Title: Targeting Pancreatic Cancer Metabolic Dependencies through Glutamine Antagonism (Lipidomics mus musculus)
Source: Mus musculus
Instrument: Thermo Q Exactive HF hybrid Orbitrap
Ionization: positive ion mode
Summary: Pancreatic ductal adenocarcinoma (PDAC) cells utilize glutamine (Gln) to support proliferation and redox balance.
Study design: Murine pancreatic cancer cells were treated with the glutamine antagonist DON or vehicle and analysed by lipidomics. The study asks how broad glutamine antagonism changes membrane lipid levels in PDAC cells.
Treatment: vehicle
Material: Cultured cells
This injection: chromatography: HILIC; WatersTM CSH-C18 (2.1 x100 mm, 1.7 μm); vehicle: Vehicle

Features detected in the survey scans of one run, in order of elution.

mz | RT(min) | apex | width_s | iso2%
881.7958 | 18.90 | 1.5e4 | 5 | -
850.8229 | 18.92 | 7.0e4 | 8 | -
824.8069 | 18.92 | 2.0e4 | 7 | -
855.7782 | 18.92 | 1.4e4 | 5 | -
393.8392 | 18.94 | 2.0e4 | 52 | -
442.1247 | 18.94 | 1.5e4 | 14 | -
947.2864 | 18.94 | 1.4e4 | 14 | -
381.2973 | 18.96 | 6.3e4 | 174 | -
960.8263 | 18.96 | 5.6e4 | 64 | -
371.1627 | 18.96 | 4.8e4 | 17 | -
357.1470 | 18.96 | 4.3e4 | 17 | -
408.1370 | 18.96 | 3.5e4 | 18 | -
440.1268 | 18.96 | 3.5e4 | 115 | -
1166.3267 | 18.96 | 2.9e4 | 4 | -
1074.9132 | 18.96 | 2.9e4 | 47 | -
965.7820 | 18.96 | 2.8e4 | 18 | 28
1167.8255 | 18.96 | 2.6e4 | 5 | -
420.8581 | 18.96 | 2.3e4 | 52 | -
362.8994 | 18.96 | 1.9e4 | 36 | -
505.8360 | 18.96 | 1.5e4 | 36 | -
456.1403 | 18.96 | 1.5e4 | 14 | -
478.8170 | 18.96 | 1.4e4 | 14 | -
894.8489 | 18.98 | 1.5e4 | 7 | -
946.8806 | 18.98 | 1.4e4 | 7 | -
931.8812 | 19.00 | 1.3e5 | 5 | 20
916.8704 | 19.00 | 1.0e5 | 7 | -
865.8429 | 19.00 | 7.4e4 | 16 | -
895.8099 | 19.00 | 5.2e4 | 5 | -
957.8964 | 19.00 | 3.6e4 | 7 | -
591.5721 | 19.00 | 3.3e4 | 16 | -
942.8846 | 19.00 | 1.8e4 | 7 | -
359.3156 | 19.03 | 1.5e4 | 56 | -
535.8845 | 19.05 | 1.0e5 | 9 | -
597.9374 | 19.05 | 9.5e4 | 8 | -
578.9064 | 19.05 | 6.8e4 | 9 | -
537.9160 | 19.05 | 6.7e4 | 9 | -
476.8711 | 19.05 | 5.0e4 | 8 | -
407.0454 | 19.05 | 4.9e4 | 7 | -
480.8665 | 19.05 | 4.7e4 | 9 | -
553.8951 | 19.05 | 4.5e4 | 9 | -
477.8692 | 19.05 | 3.6e4 | 8 | -
595.9315 | 19.05 | 3.2e4 | 8 | -
407.0091 | 19.05 | 3.1e4 | 9 | -
668.8233 | 19.05 | 2.9e4 | 9 | -
554.9069 | 19.05 | 2.9e4 | 9 | -
625.9802 | 19.05 | 1.8e4 | 7 | -
378.9782 | 19.05 | 1.6e4 | 8 | -
535.9214 | 19.05 | 1.4e4 | 8 | -
419.8524 | 19.07 | 1.7e4 | 8 | -
1205.8360 | 19.09 | 3.2e4 | 19 | -
492.8827 | 19.09 | 1.8e4 | 8 | -
533.8855 | 19.12 | 8.9e4 | 9 | -
593.9431 | 19.12 | 6.4e4 | 9 | -
696.6667 | 19.12 | 4.1e4 | 15 | -
593.9068 | 19.12 | 2.6e4 | 8 | -
533.9222 | 19.12 | 2.4e4 | 8 | -
551.8962 | 19.12 | 1.9e4 | 8 | -
664.8288 | 19.12 | 1.7e4 | 7 | -
864.8395 | 19.14 | 1.2e5 | 16 | -
369.3520 | 19.14 | 5.6e4 | 15 | -
905.8662 | 19.14 | 5.2e4 | 15 | -
866.8457 | 19.14 | 2.6e4 | 17 | -
960.9337 | 19.16 | 3.4e4 | 7 | 23
934.9184 | 19.16 | 2.2e4 | 7 | 28
1202.3374 | 19.16 | 1.7e4 | 19 | -
1206.8350 | 19.16 | 1.4e4 | 17 | -
1202.8378 | 19.18 | 4.1e4 | 20 | -
355.2645 | 19.18 | 3.8e4 | 11 | -
974.9496 | 19.18 | 3.3e4 | 7 | 23
948.9339 | 19.18 | 2.6e4 | 7 | -
1206.3354 | 19.21 | 2.2e4 | 17 | -
1203.8375 | 19.25 | 7.4e4 | 20 | -
919.8910 | 19.25 | 1.9e4 | 13 | -
406.2811 | 19.27 | 4.5e4 | 12 | 20
593.9080 | 19.27 | 4.0e4 | 8 | -
359.2550 | 19.27 | 4.0e4 | 9 | -
355.2601 | 19.27 | 3.7e4 | 5 | -
356.2442 | 19.27 | 3.6e4 | 9 | -
373.2707 | 19.27 | 3.3e4 | 9 | -
358.2599 | 19.27 | 3.2e4 | 9 | -
371.2552 | 19.27 | 3.0e4 | 8 | -
357.2394 | 19.27 | 3.0e4 | 9 | -
357.2758 | 19.27 | 3.0e4 | 8 | -
360.2754 | 19.27 | 2.9e4 | 9 | -
375.2865 | 19.27 | 2.8e4 | 9 | -
436.3435 | 19.27 | 2.8e4 | 9 | -
356.2553 | 19.27 | 2.5e4 | 5 | -
399.2865 | 19.27 | 2.4e4 | 7 | -
385.2708 | 19.27 | 2.3e4 | 8 | -
370.2711 | 19.27 | 2.3e4 | 5 | -
388.2705 | 19.27 | 2.3e4 | 9 | -
372.2756 | 19.27 | 2.2e4 | 9 | -
353.2447 | 19.27 | 2.2e4 | 7 | -
354.2400 | 19.27 | 2.1e4 | 7 | -
390.2861 | 19.27 | 2.0e4 | 9 | -
389.2658 | 19.27 | 2.0e4 | 8 | -
355.2239 | 19.27 | 1.9e4 | 9 | -
374.2913 | 19.27 | 1.9e4 | 8 | -
448.2920 | 19.27 | 1.9e4 | 12 | -
367.2601 | 19.27 | 1.9e4 | 5 | -
